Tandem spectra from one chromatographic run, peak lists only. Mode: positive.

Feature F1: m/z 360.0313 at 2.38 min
86.0569[50]
104.0054[190]
120.0255[17]
132.0416[20]
181.0142[32]
200.0481[69]
201.0144[108]
217.0352[37]
228.0304[16]
228.9968[121]
229.0505[999]
230.0526[88]
245.0175[21]
360.0316[326]

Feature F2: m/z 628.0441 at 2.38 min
127.0285[97]
141.0378[54]
155.0107[168]
169.0203[40]
186.0390[120]
186.9870[41]
197.0393[48]
214.0220[37]
243.0240[66]
245.0024[35]
283.9950[165]
415.0301[999]
416.0329[213]
628.0438[88]

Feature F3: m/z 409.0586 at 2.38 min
83.0221[157]
86.0570[147]
139.0596[691]
140.0618[73]
153.0329[161]
167.0415[503]
169.0560[117]
181.0144[46]
195.0243[999]
196.0268[80]
197.0381[170]
199.0902[87]
215.0419[661]
298.0405[311]

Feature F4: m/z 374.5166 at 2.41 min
84.0055[72]
84.0419[75]
102.0077[89]
104.0049[92]
129.0428[64]
147.0450[103]
167.0046[631]
185.0070[346]
214.9860[115]
217.0335[179]
226.0516[75]
232.9882[398]
244.0534[999]
245.0368[127]

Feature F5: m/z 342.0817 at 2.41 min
86.0566[112]
98.0143[11]
125.9967[11]
132.0397[11]
183.0650[84]
211.0473[100]
212.0487[10]
229.0495[999]
230.0518[99]
231.0556[11]
342.0814[214]

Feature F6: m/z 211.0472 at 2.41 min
86.0568[119]
98.0137[35]
114.0380[28]
127.0292[9]
138.0641[43]
152.9958[11]
154.0022[120]
155.0095[16]
155.0834[33]
183.0653[111]
184.0669[6]
194.0290[8]
195.0042[13]
211.0470[999]

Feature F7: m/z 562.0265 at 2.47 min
104.0039[120]
130.0252[92]
140.9996[31]
157.0234[26]
175.0260[72]
185.0051[103]
203.0074[77]
229.0474[999]
230.0500[126]
315.9845[94]
333.9872[19]
360.0262[150]
361.0287[32]
562.0267[36]

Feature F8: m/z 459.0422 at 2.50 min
98.0131[61]
120.0229[27]
125.9949[73]
169.0531[402]
170.0561[40]
197.0349[659]
198.0370[59]
229.0460[65]
263.0144[486]
264.0171[81]
294.0411[26]
360.0207[999]
361.0233[182]
459.0418[306]

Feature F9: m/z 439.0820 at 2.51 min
86.0551[139]
98.0128[79]
125.9945[78]
155.0806[20]
183.0620[306]
184.0648[27]
211.0434[544]
212.0467[60]
229.0455[513]
230.0484[62]
308.0499[16]
326.0520[999]
327.0542[153]
439.0827[304]

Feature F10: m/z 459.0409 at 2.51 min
86.0548[29]
98.0127[83]
125.9943[80]
169.0528[378]
170.0546[32]
197.0346[606]
198.0370[64]
229.0447[29]
263.0135[524]
264.0169[85]
360.0200[999]
361.0222[197]
430.0510[50]
459.0406[302]

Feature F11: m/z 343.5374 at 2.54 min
86.0546[120]
112.0324[195]
120.0220[159]
127.0247[157]
142.0290[307]
155.0060[89]
156.0191[130]
169.0270[232]
186.0446[219]
197.0086[132]
214.0265[435]
229.0439[999]
230.0467[87]
311.0340[104]

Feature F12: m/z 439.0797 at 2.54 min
86.0544[209]
98.0121[82]
116.0143[65]
125.9937[67]
183.0604[404]
184.0634[41]
211.0426[670]
212.0455[72]
229.0444[588]
230.0465[58]
324.0728[126]
326.0500[999]
327.0526[139]
439.0789[405]

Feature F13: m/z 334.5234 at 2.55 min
86.0544[427]
110.0177[88]
116.0148[105]
125.0095[68]
141.0348[122]
156.0266[123]
167.0018[124]
184.0172[126]
194.9821[70]
201.0261[999]
212.0007[609]
229.0076[70]
229.0434[522]
308.9978[75]

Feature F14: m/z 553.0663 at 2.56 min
86.0543[40]
125.9937[13]
141.0333[26]
155.0424[45]
183.0246[20]
200.0423[119]
228.0240[71]
229.0436[262]
230.0470[31]
325.0296[49]
326.0492[999]
327.0518[174]
328.0546[18]
553.0660[17]

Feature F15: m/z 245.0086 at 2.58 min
91.0099[14]
98.0115[105]
103.0048[17]
120.0218[527]
121.0241[45]
126.0179[13]
130.9843[23]
137.0030[17]
152.9909[40]
153.9981[372]
155.0005[31]
172.0289[48]
217.0269[90]
245.0088[999]

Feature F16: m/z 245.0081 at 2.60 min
91.0095[18]
98.0114[143]
103.0017[34]
120.0215[649]
121.0242[34]
125.0087[17]
130.9840[26]
152.9895[49]
153.9976[405]
155.0009[34]
172.0289[46]
217.0262[82]
218.0325[18]
245.0081[999]

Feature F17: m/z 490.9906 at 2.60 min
104.0018[378]
116.0133[290]
120.0216[770]
201.0072[250]
217.0269[272]
228.9876[393]
229.0419[295]
245.0079[545]
246.0104[91]
263.0101[547]
360.0153[368]
375.9840[954]
376.9871[215]
490.9904[999]

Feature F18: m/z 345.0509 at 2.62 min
86.0537[235]
110.0167[999]
116.0132[216]
137.9980[66]
165.9798[73]
178.0460[334]
183.0577[61]
217.0428[55]
223.0450[430]
224.0472[67]
229.0416[581]
230.0436[79]
251.0265[633]
252.0287[87]

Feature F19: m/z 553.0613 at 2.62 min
86.0534[53]
125.9927[20]
141.0323[19]
155.0417[45]
183.0224[22]
200.0409[112]
228.0219[55]
229.0415[300]
230.0437[36]
263.0096[114]
325.0266[40]
326.0468[999]
327.0492[176]
360.0146[219]

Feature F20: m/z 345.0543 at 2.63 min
86.0540[224]
110.0176[999]
111.0208[70]
116.0143[262]
138.0009[63]
178.0473[294]
183.0610[70]
217.0455[79]
223.0477[512]
224.0503[60]
229.0440[642]
230.0454[59]
251.0294[840]
252.0308[108]

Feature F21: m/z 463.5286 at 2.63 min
84.0031[105]
86.0551[80]
101.0214[76]
120.0226[180]
125.9935[62]
169.0523[131]
197.0338[173]
217.0288[167]
226.9923[64]
244.9953[999]
245.9975[138]
342.0161[81]
441.0380[76]
455.0459[96]

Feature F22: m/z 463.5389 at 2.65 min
84.0050[108]
86.0566[95]
101.0245[64]
120.0247[180]
125.9969[57]
169.0558[136]
195.0222[59]
197.0380[160]
217.0342[132]
245.0007[999]
246.0039[133]
342.0242[94]
441.0452[69]
455.0565[123]

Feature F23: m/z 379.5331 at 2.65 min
84.0056[292]
102.0074[474]
118.0312[999]
120.0249[365]
143.0518[553]
171.0349[501]
217.0334[886]
226.9969[502]
229.0114[387]
244.0178[265]
245.0157[632]
268.0432[435]
326.0203[273]
344.0238[652]

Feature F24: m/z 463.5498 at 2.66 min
84.0078[133]
86.0587[97]
101.0261[79]
120.0285[136]
125.9994[67]
169.0602[126]
195.0264[91]
197.0416[151]
217.0380[160]
245.0065[999]
246.0094[108]
342.0333[72]
441.0568[79]
455.0652[111]

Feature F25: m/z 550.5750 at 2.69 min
120.0332[65]
133.0082[56]
136.0217[301]
155.0204[191]
183.0768[102]
213.0032[85]
217.0477[150]
230.0231[999]
231.0240[101]
235.0519[190]
245.0321[92]
263.0356[94]
337.0897[146]
365.0735[187]

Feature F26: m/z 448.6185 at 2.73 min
84.0161[225]
86.0677[205]
101.0374[175]
116.0324[999]
120.0410[379]
126.0135[117]
171.0932[594]
195.0489[110]
199.0788[274]
217.0629[256]
227.0288[206]
245.0483[150]
342.0682[234]
427.1285[89]

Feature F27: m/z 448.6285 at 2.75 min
84.0186[228]
86.0696[293]
101.0398[200]
116.0348[999]
120.0442[468]
126.0170[95]
171.0968[520]
195.0520[92]
199.0831[249]
217.0668[271]
226.0500[95]
227.0335[267]
245.0544[153]
342.0775[266]

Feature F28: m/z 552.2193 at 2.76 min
86.0718[155]
126.0188[28]
183.0971[272]
211.0848[336]
212.0867[43]
229.0902[999]
230.0930[110]
231.0313[102]
324.1357[271]
325.1386[59]
342.1401[133]
421.1628[41]
439.1668[85]
552.2194[874]

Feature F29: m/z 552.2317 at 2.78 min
86.0736[163]
183.1016[220]
211.0893[336]
215.0820[43]
229.0948[999]
230.0974[101]
245.0500[48]
324.1426[282]
325.1450[47]
326.1227[45]
342.1488[111]
421.1700[40]
439.1772[93]
552.2318[797]

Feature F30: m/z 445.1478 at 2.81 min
116.0444[164]
120.0561[125]
127.0582[135]
136.0463[999]
155.0484[121]
217.0861[258]
229.1044[622]
230.1092[127]
235.0926[593]
245.0756[232]
263.0817[178]
383.1453[607]
384.1486[134]
399.1176[358]

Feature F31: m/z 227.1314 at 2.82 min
86.0793[404]
87.0803[19]
98.0764[35]
99.0440[12]
112.0896[21]
114.0694[84]
154.0529[12]
154.1295[87]
155.1350[12]
181.0479[19]
182.1192[145]
183.1523[12]
199.1427[72]
227.1304[999]

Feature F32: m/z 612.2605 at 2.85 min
86.0829[134]
120.0619[184]
169.1066[149]
171.1226[153]
174.0397[999]
199.1147[381]
217.1014[134]
227.0688[139]
229.1201[145]
245.0776[601]
259.1161[347]
287.1072[684]
344.1301[385]
583.2353[225]

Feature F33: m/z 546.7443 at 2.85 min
84.0310[222]
86.0830[644]
101.0557[307]
116.0527[999]
120.0626[352]
169.1068[555]
195.0835[168]
197.0992[511]
226.0856[165]
227.0671[212]
229.1206[362]
295.1424[294]
296.1516[425]
395.2063[236]

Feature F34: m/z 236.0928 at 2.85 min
84.0213[20]
84.0611[26]
103.0414[22]
107.0348[45]
119.8460[20]
120.0619[999]
121.0690[117]
131.0315[56]
149.0413[18]
152.0182[20]
166.0615[918]
167.0636[63]
190.0926[52]
236.0920[19]

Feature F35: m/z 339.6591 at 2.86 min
86.0854[150]
116.0556[616]
156.0589[44]
168.0583[78]
183.0666[58]
185.0833[304]
186.0880[45]
195.0654[231]
212.0917[999]
213.0934[152]
223.0587[89]
240.0836[41]
280.1439[47]
325.1616[254]

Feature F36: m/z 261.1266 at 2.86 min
86.0863[549]
103.0399[91]
104.0438[41]
114.0359[50]
120.0652[999]
121.0665[74]
144.0641[42]
188.1174[342]
189.1260[49]
207.0715[49]
216.1052[46]
220.0793[79]
233.1357[196]
261.1273[564]

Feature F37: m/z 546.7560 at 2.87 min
84.0332[251]
86.0846[638]
101.0572[240]
116.0557[999]
120.0647[292]
136.0580[225]
169.1119[430]
173.1062[312]
197.1039[412]
201.0967[218]
227.0756[225]
229.1243[591]
296.1577[293]
383.1759[263]

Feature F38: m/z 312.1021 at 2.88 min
146.0428[84]
152.0574[47]
156.0630[163]
166.0633[43]
167.0581[67]
168.0641[90]
188.0468[50]
194.0762[53]
194.0993[119]
222.0749[46]
241.0720[45]
255.0805[49]
295.0768[327]
312.1012[999]

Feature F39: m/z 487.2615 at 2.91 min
105.0623[74]
132.0727[463]
188.1313[530]
189.1341[52]
215.1258[999]
216.1292[117]
229.1190[141]
245.1494[182]
272.1414[51]
273.1431[461]
274.1465[71]
374.1844[420]
375.1882[114]
487.2616[480]

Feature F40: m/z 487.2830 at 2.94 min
105.0678[79]
132.0787[518]
188.1405[544]
189.1448[85]
215.1356[999]
216.1368[100]
229.1308[180]
245.1605[239]
272.1558[72]
273.1546[500]
274.1597[96]
374.2020[401]
375.2036[126]
487.2829[552]

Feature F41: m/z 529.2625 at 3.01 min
86.0937[19]
130.0640[419]
131.0671[36]
158.0597[34]
227.1165[803]
228.1205[126]
229.1539[241]
230.1576[32]
255.1114[999]
256.1151[198]
283.1068[643]
284.1086[105]
380.1581[147]
381.1628[28]

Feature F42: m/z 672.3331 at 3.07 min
116.0704[194]
146.0339[161]
183.1487[437]
211.1435[688]
229.1524[118]
234.0508[501]
252.0603[409]
319.1400[639]
326.2072[999]
327.2106[177]
347.1351[419]
444.1875[498]
445.1901[164]
557.2689[277]

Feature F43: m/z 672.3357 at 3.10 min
86.0971[317]
183.1488[639]
211.1453[792]
212.1463[229]
229.1580[359]
234.0496[510]
244.1335[219]
252.0619[608]
319.1412[958]
326.2070[999]
347.1363[435]
360.1876[231]
444.1887[425]
557.2723[278]

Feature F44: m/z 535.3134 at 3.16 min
116.0725[131]
180.1004[590]
181.1041[231]
182.1158[194]
194.1179[249]
196.1693[205]
230.1570[127]
265.1906[521]
281.1156[145]
293.1856[999]
294.1883[263]
321.1855[414]
326.2080[119]
535.3101[173]

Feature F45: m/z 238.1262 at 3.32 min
100.0197[82]
131.0716[78]
145.1027[99]
151.0178[53]
161.0463[48]
167.1220[62]
176.0746[76]
206.0962[156]
206.1159[78]
208.0822[62]
221.1202[108]
223.1046[62]
235.0727[66]
238.1263[999]

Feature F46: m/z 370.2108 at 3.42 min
86.0954[124]
160.0509[278]
178.0606[304]
183.1505[195]
188.0449[198]
206.0569[274]
211.1429[82]
217.0754[75]
229.1545[921]
230.1588[209]
273.1350[999]
274.1416[110]
301.1302[659]
302.1329[148]

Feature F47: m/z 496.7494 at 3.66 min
86.0986[94]
126.9690[129]
177.1593[94]
399.1938[114]
403.8246[94]
412.2108[228]
412.7095[136]
451.0743[153]
476.2333[497]
476.7396[99]
485.2395[999]
485.7396[399]
486.2373[147]
487.2415[94]

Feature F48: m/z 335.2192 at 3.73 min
87.1001[80]
117.0741[69]
123.0466[69]
129.0736[69]
156.0368[72]
182.0830[80]
191.9840[109]
226.0675[72]
255.1229[90]
313.1011[82]
318.1975[82]
319.0517[74]
326.1653[66]
335.2197[999]

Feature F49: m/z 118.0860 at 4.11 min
76.9270[128]
115.9616[110]
118.0882[999]

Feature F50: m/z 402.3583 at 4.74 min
109.1015[64]
110.0707[42]
138.9934[38]
240.1262[40]
283.2654[999]
283.3189[43]
284.0311[42]
284.2649[285]
285.2703[80]
346.0395[39]
356.2665[43]
388.0178[46]
393.1656[42]
402.3619[738]

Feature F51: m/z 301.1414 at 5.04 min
74.9332[106]
80.9613[90]
124.0065[100]
135.0683[100]
189.0027[90]
230.9940[73]
241.0392[90]
244.1666[90]
245.0542[90]
245.0706[113]
253.1720[96]
283.7872[90]
289.8727[100]
301.1448[999]

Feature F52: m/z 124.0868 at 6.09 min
83.0217[143]
116.9705[106]
124.0853[999]

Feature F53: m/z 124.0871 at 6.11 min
83.0587[39]
90.9475[98]
96.0841[88]
108.0443[80]
124.0888[999]

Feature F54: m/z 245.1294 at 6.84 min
98.0589[352]
120.0792[999]
124.0885[282]
125.0895[282]
153.9363[253]
154.0784[282]
163.9142[253]
169.0978[324]
181.1038[324]
196.0296[394]
226.1915[310]
228.2193[408]
228.8984[338]
233.9016[267]

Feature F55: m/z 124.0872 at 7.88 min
83.0616[119]
124.0865[999]

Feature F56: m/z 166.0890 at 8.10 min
83.0590[134]
84.0473[80]
107.0514[120]
120.0821[999]
124.0903[207]
125.0805[73]
138.0933[87]
139.1335[145]
154.9491[84]

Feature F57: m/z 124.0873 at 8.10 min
107.0590[17]
124.0869[999]

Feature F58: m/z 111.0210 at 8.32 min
78.9987[840]
83.9967[185]
84.9922[49]
88.0063[999]
89.0031[129]
93.0051[68]
97.0088[802]
98.0003[284]
98.9989[95]
100.0053[121]
106.0149[265]

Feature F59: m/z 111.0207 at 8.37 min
78.9990[596]
79.9991[141]
88.0058[999]
89.0017[294]
97.0107[967]
98.0221[109]
98.9999[153]
106.0144[181]

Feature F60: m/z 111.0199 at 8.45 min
78.9983[431]
80.0005[133]
83.9954[133]
84.9439[81]
88.0048[999]
89.0014[354]
90.0000[102]
93.0042[91]
95.0637[70]
97.0083[564]
98.0048[252]
106.0138[154]

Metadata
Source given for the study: Homo sapiens
MS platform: maXis
Medium: tryptic soy broth
Method: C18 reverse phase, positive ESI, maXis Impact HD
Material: culture supernatant
Setting: anaerobic
Extract: SPE, 100% methanol elution
Strain: Bifidobacterium adolescentis L2-32
Title: HMP cultures full set
